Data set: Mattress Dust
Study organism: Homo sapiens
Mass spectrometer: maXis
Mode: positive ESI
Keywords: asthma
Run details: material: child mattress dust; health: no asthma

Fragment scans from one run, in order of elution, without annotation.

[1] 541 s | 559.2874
559.288 100
142.937 7
439.340 6
133.089 6
479.338 5

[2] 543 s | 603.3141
603.312 100
483.370 5

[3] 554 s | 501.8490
133.084 100
481.256 74

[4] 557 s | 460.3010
460.302 100
177.113 22
457.343 20
457.801 15
333.186 8

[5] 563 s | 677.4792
677.479 100
677.406 4

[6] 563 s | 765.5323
765.532 100

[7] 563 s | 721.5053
721.504 100

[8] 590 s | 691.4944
691.495 100
188.100 4

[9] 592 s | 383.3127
383.314 100
368.388 21
338.378 11
350.378 10
324.363 4

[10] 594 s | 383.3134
383.314 100
368.390 23
338.380 11
350.377 7

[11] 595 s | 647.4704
647.471 100
647.632 1

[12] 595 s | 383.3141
383.314 100
368.388 32
338.379 20
350.377 7
115.089 4
109.103 4

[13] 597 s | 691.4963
691.497 100

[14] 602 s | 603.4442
603.444 100

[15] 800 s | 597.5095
597.510 100
595.497 5
